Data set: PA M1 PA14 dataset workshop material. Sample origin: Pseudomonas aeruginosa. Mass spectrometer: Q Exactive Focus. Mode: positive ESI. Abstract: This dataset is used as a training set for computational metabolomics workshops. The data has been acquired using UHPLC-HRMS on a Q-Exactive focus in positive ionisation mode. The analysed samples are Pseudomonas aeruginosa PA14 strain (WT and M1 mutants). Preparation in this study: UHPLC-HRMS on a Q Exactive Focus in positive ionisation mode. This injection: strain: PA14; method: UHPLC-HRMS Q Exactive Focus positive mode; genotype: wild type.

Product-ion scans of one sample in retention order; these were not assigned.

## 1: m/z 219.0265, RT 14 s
top [60-100%]: m/z 82.9455
high [25-60%]: m/z 90.9771
mid [5-25%]: m/z 219.0263

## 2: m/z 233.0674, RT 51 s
top [60-100%]: m/z 86.0970
high [25-60%]: m/z 233.0683
mid [5-25%]: m/z 74.0608 87.1003 132.1021
low [0-5%]: m/z 120.0657

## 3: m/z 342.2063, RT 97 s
top [60-100%]: m/z 70.0659 229.1545
high [25-60%]: m/z 86.0970
mid [5-25%]: m/z 72.0815 118.0864 183.1491 197.1283 211.1438
low [0-5%]: m/z 84.0451

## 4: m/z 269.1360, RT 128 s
top [60-100%]: m/z 251.0445
high [25-60%]: m/z 179.0603 269.1349
mid [5-25%]: m/z 194.0469 211.0495 212.0583 223.0500 226.0369

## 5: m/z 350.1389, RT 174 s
top [60-100%]: m/z 304.1066
mid [5-25%]: m/z 56.9656 224.0958 232.1224 242.1058 258.1019 260.1166 286.0959 309.1126 322.1168 327.1223
low [0-5%]: m/z 278.1276

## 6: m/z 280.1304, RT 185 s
top [60-100%]: m/z 162.0548 280.1286
high [25-60%]: m/z 211.0866 271.0701
mid [5-25%]: m/z 137.0056 182.0837 210.0792 262.0979
low [0-5%]: m/z 120.0444 200.0526 230.0271

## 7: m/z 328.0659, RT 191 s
top [60-100%]: m/z 328.0667
mid [5-25%]: m/z 70.0657 128.0528 129.0569 130.0487 131.0519 146.0270 148.0225 172.0423 173.0461 174.0376 175.0412 190.0317 191.0353 192.0277 193.0308 238.1094 257.1177 259.1152 268.1214 298.1309 310.1309

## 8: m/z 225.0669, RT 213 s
top [60-100%]: m/z 207.0553 225.0658
mid [5-25%]: m/z 179.0604

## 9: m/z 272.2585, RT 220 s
top [60-100%]: m/z 272.2585
mid [5-25%]: m/z 57.0709 58.0661 104.0712
low [0-5%]: m/z 71.0864 85.1019

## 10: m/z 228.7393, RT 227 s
top [60-100%]: m/z 70.0661
mid [5-25%]: m/z 86.0974 181.0974
low [0-5%]: m/z 164.9679

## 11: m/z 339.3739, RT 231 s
top [60-100%]: m/z 72.0818 322.3474
high [25-60%]: m/z 339.3740

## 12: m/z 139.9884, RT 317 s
top [60-100%]: m/z 116.9727
high [25-60%]: m/z 74.0975 99.0561
mid [5-25%]: m/z 57.9359 98.9851
low [0-5%]: m/z 94.0661 114.0895 139.9885

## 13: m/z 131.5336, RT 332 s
top [60-100%]: m/z 86.0970
high [25-60%]: m/z 88.0048 97.0100
mid [5-25%]: m/z 115.9643

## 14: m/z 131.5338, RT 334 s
top [60-100%]: m/z 86.0971
high [25-60%]: m/z 88.0049 97.0101
mid [5-25%]: m/z 115.9644

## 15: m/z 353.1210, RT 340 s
top [60-100%]: m/z 116.0532 172.1155
high [25-60%]: m/z 57.0708
mid [5-25%]: m/z 55.0551 59.9912 88.0222 89.0426 148.0246 204.0877

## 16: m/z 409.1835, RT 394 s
top [60-100%]: m/z 116.0531 172.1154
high [25-60%]: m/z 57.0708
mid [5-25%]: m/z 55.0549 59.9912 204.0876
low [0-5%]: m/z 89.0424 128.1434 382.9971

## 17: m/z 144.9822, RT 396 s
top [60-100%]: m/z 100.1127 121.9665
mid [5-25%]: m/z 62.9300 144.9823
low [0-5%]: m/z 100.0763 103.9561

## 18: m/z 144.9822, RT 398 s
top [60-100%]: m/z 100.1127 121.9666
mid [5-25%]: m/z 62.9300 144.9824
low [0-5%]: m/z 72.0817 100.0763

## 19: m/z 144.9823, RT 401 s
top [60-100%]: m/z 100.1126 121.9664
mid [5-25%]: m/z 62.9300 144.9822
low [0-5%]: m/z 100.0763 103.9561

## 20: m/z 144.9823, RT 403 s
top [60-100%]: m/z 100.1126 121.9664
mid [5-25%]: m/z 62.9300 144.9823
low [0-5%]: m/z 103.9559

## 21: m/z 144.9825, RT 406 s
top [60-100%]: m/z 100.1126 121.9664
mid [5-25%]: m/z 62.9300 144.9822

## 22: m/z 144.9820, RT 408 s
top [60-100%]: m/z 121.9664
high [25-60%]: m/z 100.1126
mid [5-25%]: m/z 62.9299 144.9821
low [0-5%]: m/z 103.9558

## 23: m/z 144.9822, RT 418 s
top [60-100%]: m/z 121.9666
high [25-60%]: m/z 100.1127
mid [5-25%]: m/z 62.9300 144.9824
low [0-5%]: m/z 103.9561

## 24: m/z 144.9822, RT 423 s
top [60-100%]: m/z 121.9662
mid [5-25%]: m/z 62.9299 100.1124 144.9821
low [0-5%]: m/z 103.9559

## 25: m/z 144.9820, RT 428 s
top [60-100%]: m/z 121.9663
mid [5-25%]: m/z 62.9299 100.1125 144.9819
low [0-5%]: m/z 103.9558

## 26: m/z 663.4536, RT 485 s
top [60-100%]: m/z 495.2659
high [25-60%]: m/z 327.0778 383.1404 439.2030 551.3282 607.3907 663.4531
mid [5-25%]: m/z 57.0708

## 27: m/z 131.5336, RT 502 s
top [60-100%]: m/z 88.0048 97.0099
mid [5-25%]: m/z 85.0766 86.0970 106.0151 111.0204 115.9643 116.9722
low [0-5%]: m/z 91.0295

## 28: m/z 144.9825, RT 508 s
top [60-100%]: m/z 121.9666
mid [5-25%]: m/z 62.9300 100.0763 100.1127 103.9561 144.9824
low [0-5%]: m/z 99.1003

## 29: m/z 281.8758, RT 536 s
top [60-100%]: m/z 253.8805
high [25-60%]: m/z 197.8909
mid [5-25%]: m/z 55.9352 179.8804 180.8880 195.8754 213.8854 215.9017 235.8696 281.8750
low [0-5%]: m/z 84.9603
